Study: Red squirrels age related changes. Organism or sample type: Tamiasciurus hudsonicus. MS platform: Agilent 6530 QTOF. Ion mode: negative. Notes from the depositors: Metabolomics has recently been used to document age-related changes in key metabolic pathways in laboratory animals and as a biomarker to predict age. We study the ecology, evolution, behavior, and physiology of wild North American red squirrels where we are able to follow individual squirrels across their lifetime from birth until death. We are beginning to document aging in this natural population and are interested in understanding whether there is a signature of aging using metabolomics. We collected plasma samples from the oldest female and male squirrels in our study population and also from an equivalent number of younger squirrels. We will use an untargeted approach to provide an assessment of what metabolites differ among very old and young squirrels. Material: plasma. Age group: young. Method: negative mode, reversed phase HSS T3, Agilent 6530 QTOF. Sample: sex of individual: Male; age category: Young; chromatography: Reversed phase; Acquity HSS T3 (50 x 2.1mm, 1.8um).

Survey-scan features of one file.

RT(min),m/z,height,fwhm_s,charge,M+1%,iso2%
2.58,304.115,1.6e3,7,-,-,-
2.58,246.945,1.4e3,4,-,-,-
2.59,185.042,1.6e3,10,-,-,-
2.59,400.963,1.3e3,6,-,-,-
2.63,367.125,5.6e3,4,1,19,-
2.63,256.972,1.5e3,14,-,-,-
2.64,225.059,1.4e3,19,-,-,-
2.66,120.997,2.0e3,5,-,-,-
2.67,164.943,2.2e3,7,-,-,-
2.72,255.822,2.4e3,25,-,-,-
2.78,257.819,2.3e3,54,-,-,-
2.78,343.067,1.4e3,6,-,-,-
2.79,313.057,5.0e3,5,1,15,-
2.79,430.156,1.9e3,8,1,18,31
2.79,190.928,1.6e3,29,-,-,-
2.81,171.066,2.3e3,6,-,-,-
2.81,180.973,1.7e3,20,-,-,-
2.82,241.082,2.5e3,6,-,-,-
2.82,164.939,2.0e3,26,-,-,-
2.83,287.088,6.5e3,9,1,12,-
2.83,277.059,6.3e3,5,1,13,29
2.87,215.032,2.2e3,24,-,-,-
2.88,160.842,7.9e3,56,-,-,-
2.88,291.017,2.0e3,4,-,-,-
2.88,309.109,1.7e3,4,1,21,-
2.88,87.046,1.7e3,5,-,-,-
2.89,223.028,2.1e3,7,-,-,-
2.90,162.839,7.1e3,49,-,-,-
2.92,180.036,1.6e3,11,-,-,-
2.92,164.836,2.4e3,48,-,-,-
2.95,164.943,1.7e3,7,-,-,-
2.97,157.012,1.5e3,32,-,-,-
2.97,145.051,2.4e3,18,-,-,-
2.97,73.030,2.3e3,9,-,-,-
3.00,161.079,2.8e3,9,-,-,-
3.02,158.082,2.4e3,9,-,-,-
3.04,156.066,4.3e3,6,-,-,-
3.06,175.015,1.9e3,10,-,-,-
3.07,205.074,1.3e3,9,-,-,-
3.07,185.043,4.2e3,13,-,-,-
3.07,130.087,2.2e3,9,-,-,-
3.08,461.094,7.0e3,10,1,24,6
3.08,175.011,2.5e3,4,-,-,-
3.08,59.015,1.7e3,7,-,-,-
3.10,343.067,1.9e3,4,-,-,-
3.10,194.046,1.9e3,6,-,-,-
3.10,87.046,1.7e3,6,-,-,-
3.15,174.956,4.4e3,34,-,-,-
3.15,174.983,3.6e3,3,-,-,-
3.16,205.839,1.9e3,31,-,-,-
3.17,190.928,1.7e3,32,-,-,-
3.18,255.822,2.3e3,29,-,-,-
3.18,207.837,1.8e3,30,-,-,-
3.20,157.012,1.5e3,24,-,-,-
3.21,132.048,2.0e3,8,-,-,-
3.22,149.025,1.7e3,7,-,-,-
3.22,164.937,1.4e3,8,-,-,-
3.22,180.016,3.3e3,7,-,-,-
3.32,164.936,1.4e3,10,-,-,-
3.37,286.090,6.3e3,9,1,12,-
3.37,343.976,1.5e3,4,-,-,-
3.38,254.079,6.8e3,6,1,19,38
3.38,276.062,3.8e3,9,1,13,36
3.38,437.214,2.7e3,4,-,-,-
3.41,313.056,1.9e3,4,-,-,-
3.43,176.038,5.0e3,11,-,-,-
3.44,212.002,6.0e3,6,1,12,-
3.44,174.957,4.8e3,26,-,-,-
3.48,178.977,2.0e3,59,-,-,-
3.49,194.046,3.1e3,5,1,16,-
3.56,175.013,3.4e3,6,-,-,-
3.58,185.043,4.6e3,6,-,-,-
3.58,257.099,1.4e3,6,-,-,-
3.59,213.040,1.5e3,3,-,-,-
3.61,343.067,5.0e3,5,1,20,-
3.61,483.082,2.1e3,6,-,-,-
3.61,309.144,2.1e3,3,-,-,-
3.61,167.032,1.5e3,9,-,-,-
3.62,343.123,3.4e3,4,-,-,-
3.62,304.051,2.8e3,4,-,-,-
3.62,345.122,2.4e3,4,-,-,-
3.62,71.051,1.5e3,7,-,-,-
3.63,289.094,1.9e3,3,-,-,-
3.63,237.043,1.7e3,7,-,-,-
3.63,212.002,6.3e3,7,-,-,-
3.63,217.025,1.4e3,8,-,-,-
3.64,265.035,1.4e3,4,-,-,-
3.65,299.071,4.7e3,9,1,24,47
3.65,493.118,1.4e3,8,1,33,-
3.65,303.068,1.4e3,7,-,-,-
3.65,659.217,1.3e3,6,-,-,-
3.66,263.037,9.4e3,8,-,-,-
3.66,497.127,2.3e3,4,-,-,-
3.66,883.292,1.4e3,5,-,-,-
3.67,655.226,4.5e3,6,1,43,97
3.67,221.093,3.9e3,5,-,-,-
3.67,649.209,3.3e3,6,1,41,96
3.67,272.073,2.7e3,10,-,-,-
3.67,487.113,2.5e3,9,1,32,103
3.67,371.122,2.4e3,7,-,-,-
3.67,262.045,2.3e3,6,-,-,-
3.67,191.020,2.2e3,5,-,-,-
3.67,383.143,1.4e3,8,-,-,-
3.67,653.200,1.3e3,5,-,-,-
3.68,433.147,4.6e3,6,-,-,-
3.68,839.310,4.5e3,6,1,58,-
3.68,189.077,3.5e3,7,-,-,-
3.68,868.264,2.9e3,6,1,68,-
3.68,491.121,2.7e3,8,-,-,-
3.68,842.305,2.6e3,5,-,-,-
3.68,523.143,2.0e3,7,-,-,-
3.68,273.065,6.0e3,10,-,-,-
3.68,841.305,5.4e3,6,1,53,54
3.68,870.259,3.7e3,6,1,56,48
3.68,249.087,3.0e3,8,1,23,-
3.68,116.051,3.0e3,7,-,-,-
3.68,248.060,2.5e3,5,-,-,-
3.68,665.181,2.0e3,6,1,54,109
3.68,499.064,1.8e3,8,-,-,-
3.68,265.040,1.5e3,6,-,-,-
3.69,243.050,3.9e3,7,-,-,-
3.69,681.224,1.6e3,6,1,39,80
3.69,434.211,1.5e3,5,-,-,-
3.70,322.006,6.7e3,5,-,-,-
3.70,497.137,2.7e3,8,1,34,62
3.70,207.072,2.1e3,5,-,-,-
3.70,264.044,1.7e3,7,-,-,-
3.70,144.066,1.4e3,4,-,-,-
3.71,187.060,2.1e3,9,-,-,-
3.73,253.063,4.5e3,5,1,19,-
3.73,333.041,2.0e3,11,-,-,-
3.73,288.060,1.5e3,9,-,-,-
3.74,339.060,2.1e3,7,-,-,-
3.74,382.101,1.4e3,7,-,-,-
3.75,215.033,3.2e3,15,-,-,-
3.77,375.180,2.5e3,5,1,19,32
3.80,217.029,1.7e3,15,-,-,-
3.83,261.008,3.9e3,10,-,-,-
3.86,137.024,1.3e3,6,-,-,-
3.90,430.135,3.2e3,8,1,14,-
3.90,373.092,1.6e3,10,-,-,-
3.92,249.037,4.7e3,11,-,-,-
3.92,239.010,2.7e3,10,-,-,-
3.93,400.161,4.4e3,3,1,22,-
3.94,473.194,1.4e3,3,-,-,-
3.95,264.109,2.9e3,4,-,-,-
3.95,489.101,2.5e3,3,1,28,-
3.95,305.915,2.0e3,4,-,-,-
3.95,281.099,1.3e3,4,-,-,-
3.96,422.114,3.1e3,3,-,-,-
3.97,504.173,2.3e3,3,-,-,-
3.98,383.031,1.9e3,4,-,-,-
3.99,131.071,1.4e3,7,-,-,-
4.02,162.838,7.8e3,10,-,-,-
4.02,164.835,3.1e3,9,-,-,-
4.03,160.841,8.4e3,10,-,-,-
4.04,224.055,1.7e3,6,-,-,-
4.05,259.816,2.0e3,12,-,-,-
4.06,255.822,5.0e3,13,-,-,-
4.06,345.017,2.2e3,13,-,-,-
4.07,257.819,5.0e3,13,-,-,-
4.08,343.020,6.0e3,14,-,-,-
4.09,445.903,4.0e3,5,1,17,95
4.09,375.031,3.9e3,13,1,18,-
4.09,113.021,2.7e3,3,-,-,-
4.09,197.807,1.9e3,10,-,-,-
4.09,365.003,1.7e3,14,-,-,-
4.09,651.073,1.6e3,10,-,-,-
4.09,109.029,1.6e3,6,-,-,-
4.09,405.012,1.5e3,8,-,-,-
4.09,413.922,1.4e3,5,-,-,-
4.09,449.898,1.4e3,5,-,-,-
4.10,901.164,4.6e3,5,1,43,21
4.10,321.039,4.5e3,7,1,20,40
4.10,369.014,3.3e3,13,-,-,-
4.10,615.094,2.8e3,5,1,27,16
4.10,383.029,2.6e3,12,1,18,-
4.10,609.080,2.5e3,6,1,38,-
4.10,624.043,1.7e3,5,-,-,-
4.10,625.048,1.5e3,5,1,34,-
4.11,923.146,1.5e3,5,1,48,-
4.11,384.992,1.3e3,13,-,-,-
4.12,374.957,2.7e3,11,-,-,-
4.12,195.811,1.9e3,10,-,-,-
4.13,196.011,3.0e3,6,-,-,-
4.14,164.836,2.9e3,6,-,-,-
4.16,137.024,5.2e3,5,-,-,-
4.17,224.056,1.5e3,4,-,-,-
4.18,456.209,2.3e3,4,-,-,-
4.19,186.055,2.5e3,6,-,-,-
4.19,258.042,1.4e3,6,-,-,-
4.20,245.129,1.9e3,5,1,23,-
4.21,215.033,1.5e3,10,-,-,-
4.24,197.022,1.4e3,12,-,-,-
4.24,190.925,1.3e3,5,-,-,-
4.28,164.931,1.4e3,17,-,-,-
4.30,131.071,1.9e3,6,-,-,-
4.33,222.077,9.6e3,5,1,12,-
4.34,337.054,8.4e3,10,1,15,-
4.34,305.043,2.4e3,10,1,27,-
4.35,327.025,4.3e3,10,1,17,36
4.35,539.141,3.4e3,4,1,27,-
4.35,561.123,2.0e3,5,-,-,-
4.35,175.022,1.9e3,12,-,-,-
4.37,357.081,1.7e3,5,-,-,-
4.39,158.082,5.5e3,9,1,14,-
4.44,259.007,2.3e3,3,-,-,-
4.46,127.040,1.8e3,5,-,-,-
4.46,289.897,1.6e3,7,-,-,-
4.47,281.100,6.5e3,7,-,-,-
4.47,349.088,1.3e3,7,-,-,-
4.48,254.928,2.6e3,7,-,-,-
4.48,145.043,2.3e3,5,-,-,-
4.48,189.011,2.0e3,9,-,-,-
4.48,291.893,1.5e3,8,-,-,-
4.49,187.014,5.6e3,10,-,-,-
4.49,259.011,2.4e3,7,-,-,-
4.49,265.031,1.8e3,10,-,-,-
4.53,198.046,1.4e3,10,-,-,-
4.56,207.836,1.9e3,24,-,-,-
4.57,332.059,1.4e3,4,-,-,-
4.59,278.018,1.6e3,7,-,-,-
4.63,215.033,1.5e3,19,-,-,-
4.65,384.130,3.5e3,5,1,19,-
4.66,164.929,1.5e3,8,-,-,-
4.71,259.130,6.0e3,7,1,15,-
4.72,131.071,1.7e3,5,-,-,-
4.77,182.046,3.0e3,6,-,-,-
4.78,138.056,4.9e3,6,-,-,-
4.78,109.066,1.7e3,3,-,-,-
4.83,151.040,1.3e3,7,-,-,-
4.84,259.015,1.8e3,4,-,-,-
4.85,256.928,1.7e3,7,-,-,-
4.86,158.082,1.5e3,5,-,-,-
4.86,349.087,1.5e3,7,-,-,-
4.88,313.093,4.7e3,5,1,21,-
4.88,254.928,2.9e3,10,-,-,-
4.88,281.101,1.0e4,7,1,15,-
4.88,187.014,6.6e3,11,1,9,31
4.88,259.013,2.8e3,11,-,-,-
4.89,160.842,8.5e3,13,-,-,-
4.89,291.894,3.1e3,7,-,-,-
4.89,198.047,1.5e3,10,-,-,-
4.90,289.898,3.2e3,7,-,-,-
4.90,265.030,1.8e3,12,-,-,-
4.91,238.008,1.6e3,6,-,-,-
4.92,330.096,6.8e3,6,1,19,-
4.92,214.028,3.3e3,7,-,-,-
4.92,357.110,2.6e3,5,1,33,-
4.92,308.113,2.5e3,6,-,-,-
4.92,164.836,2.4e3,12,-,-,-
4.92,134.061,1.8e3,6,-,-,-
4.92,303.924,1.4e3,6,-,-,-
4.93,246.038,6.3e3,6,1,13,-
4.93,236.009,3.9e3,7,-,-,-
4.93,557.260,3.3e3,4,1,31,-
4.93,165.020,2.0e3,7,-,-,-
4.93,379.091,2.0e3,5,-,-,-
4.93,338.893,1.7e3,6,-,-,-
4.93,340.889,1.6e3,6,-,-,-
4.93,162.839,7.4e3,13,-,-,-
4.93,216.025,1.3e3,5,-,-,-
4.97,189.076,2.8e3,7,-,-,-
4.99,205.839,2.1e3,76,-,-,-
5.00,175.062,4.6e3,9,1,11,-
5.03,238.072,1.5e3,6,-,-,-
5.07,188.034,2.2e3,8,-,-,-
5.08,121.029,9.6e3,5,1,9,-
5.08,151.040,2.0e3,5,-,-,-
5.16,293.116,2.6e3,8,-,-,-
5.17,205.010,1.4e3,7,-,-,-
5.18,293.113,2.6e3,7,1,19,-
5.23,273.007,1.5e3,13,-,-,-
5.26,257.071,1.4e3,4,-,-,-
5.29,252.087,1.7e3,9,-,-,-
5.32,215.033,1.7e3,37,-,-,-
5.35,261.104,5.9e3,5,1,17,63
5.35,259.109,4.1e3,5,1,26,-
5.35,197.025,1.6e3,16,-,-,-
5.45,263.902,2.1e3,7,-,-,-
5.46,262.910,4.9e3,6,-,-,-
5.46,273.012,2.7e3,7,-,-,-
5.46,201.077,2.5e3,6,-,-,-
5.46,359.035,2.5e3,4,-,-,-
5.46,264.907,2.4e3,6,-,-,-
5.47,256.965,1.5e3,6,-,-,-
5.48,131.071,3.9e3,5,-,-,-
5.48,266.996,3.1e3,6,-,-,-
5.48,222.015,1.9e3,9,-,-,-
5.50,163.039,2.7e3,11,-,-,-
5.53,203.092,2.7e3,6,-,-,-
5.63,363.144,1.8e3,7,-,-,-
5.64,189.030,3.6e3,5,1,9,44
5.65,199.059,7.8e3,6,1,11,-
5.65,59.015,4.7e3,5,-,-,-
5.65,261.029,1.4e3,4,-,-,-
5.66,467.133,2.1e3,5,-,-,-
5.66,431.156,2.0e3,5,-,-,-
5.66,285.131,1.7e3,4,-,-,-
5.66,215.033,1.5e3,11,-,-,-
5.74,162.839,8.1e3,9,-,-,-
5.74,164.836,3.0e3,8,-,-,-
5.75,250.026,5.9e3,7,1,15,-
5.75,354.904,1.9e3,5,-,-,-
5.76,385.140,7.8e3,4,1,24,-
5.76,228.043,7.5e3,5,1,11,28
5.76,74.025,5.2e3,5,-,-,-
5.76,407.122,3.8e3,4,1,27,-
5.76,255.822,3.2e3,8,1,16,102
5.76,367.064,2.7e3,6,1,19,-
5.76,354.907,1.7e3,6,-,-,-
5.76,357.036,1.3e3,7,-,-,-
5.76,514.133,1.3e3,5,-,-,-
5.77,160.842,9.2e3,9,1,7,-
5.77,352.907,2.2e3,4,-,-,-
5.77,328.041,1.9e3,6,1,20,-
5.77,322.024,1.8e3,6,1,25,-
5.78,252.023,2.2e3,7,-,-,-
5.80,151.040,2.2e3,5,-,-,-
5.84,250.072,8.4e3,4,1,13,-
5.86,278.999,1.5e3,9,-,-,-
5.87,181.048,2.6e3,5,-,-,-
5.89,222.978,1.4e3,6,-,-,-
5.90,233.007,2.9e3,6,-,-,-
5.91,121.029,2.8e3,6,-,-,-
5.91,172.040,2.0e3,6,-,-,-
5.94,188.092,4.5e3,6,-,-,-
5.94,173.080,1.3e3,6,-,-,-
5.97,181.050,6.3e3,6,1,11,-
5.99,189.112,1.5e3,3,-,-,-
6.04,417.205,1.4e3,4,-,-,-
6.09,170.081,1.5e3,5,-,-,-
6.11,207.050,1.9e3,101,-,-,-
6.20,457.154,1.7e3,7,1,35,-
6.21,190.928,1.7e3,177,-,-,-
6.24,316.096,4.1e3,4,1,20,38
6.25,197.022,1.4e3,32,-,-,-
6.31,189.030,1.5e3,5,-,-,-
6.34,199.058,2.1e3,7,-,-,-
6.34,417.204,1.4e3,5,1,30,38
6.37,215.033,1.7e3,109,-,-,-
6.39,145.087,1.5e3,5,-,-,-
6.40,201.023,1.5e3,8,-,-,-
6.43,135.045,3.2e3,5,-,-,-
6.44,299.069,2.3e3,5,-,-,-
6.49,158.117,1.6e3,5,-,-,-
6.49,397.106,3.5e3,5,1,24,38
6.49,429.116,2.3e3,5,1,25,-
6.51,203.092,2.3e3,6,-,-,-
6.55,189.030,1.9e3,5,-,-,-
6.55,185.082,1.6e3,5,-,-,-
6.57,199.058,2.5e3,6,-,-,-
6.60,317.077,1.9e3,5,-,-,-
6.60,243.124,1.5e3,4,-,-,-
6.60,190.050,1.4e3,7,-,-,-
6.62,180.973,1.9e3,172,-,-,-
6.64,320.028,1.5e3,6,-,-,-
6.65,233.043,2.4e3,5,-,-,-
6.67,223.014,1.9e3,4,-,-,-
6.74,283.134,5.1e3,4,1,24,-
6.74,381.111,4.5e3,5,1,24,30
6.74,413.123,4.0e3,5,1,18,-
6.74,239.143,1.8e3,5,1,22,-
6.74,403.094,1.7e3,6,-,-,-
6.82,241.118,5.7e3,5,1,18,-
6.82,283.083,3.6e3,4,1,15,-
6.83,480.190,2.6e3,4,-,-,-
6.86,273.092,1.9e3,6,-,-,-
6.87,242.944,1.4e3,128,-,-,-
6.89,273.130,1.4e3,5,-,-,-
6.94,178.977,2.3e3,222,-,-,-
7.04,197.023,1.6e3,32,-,-,-
7.05,163.040,4.0e3,5,-,-,-
7.09,207.010,2.2e3,12,-,-,-
7.09,207.046,1.8e3,7,-,-,-
7.17,199.008,5.1e3,12,1,11,-
7.17,413.174,2.7e3,5,1,28,39
7.17,423.202,2.1e3,4,1,22,-
7.19,143.071,2.6e3,6,-,-,-
7.19,207.050,1.7e3,5,-,-,-
7.20,206.081,2.0e3,6,-,-,-
7.23,233.042,2.6e3,7,-,-,-
7.24,211.060,1.9e3,6,-,-,-
7.33,240.085,5.1e3,5,-,-,-
7.34,230.057,2.5e3,5,-,-,-
7.34,130.087,2.2e3,6,-,-,-
7.34,208.074,2.0e3,5,-,-,-
7.34,163.040,1.3e3,7,-,-,-
7.42,245.139,4.8e3,5,1,16,-
7.44,203.092,2.0e3,7,-,-,-
7.44,179.051,1.8e3,7,-,-,-
7.49,363.137,1.8e3,5,-,-,-
7.53,179.047,1.6e3,5,-,-,-
7.55,413.122,5.9e3,5,1,26,6
7.55,403.093,3.0e3,5,1,23,38
7.56,204.067,9.1e3,5,1,21,-
7.60,145.087,1.3e3,6,-,-,-
7.62,208.061,1.4e3,5,-,-,-
7.64,222.991,1.4e3,7,-,-,-
7.66,245.096,1.7e3,6,-,-,-
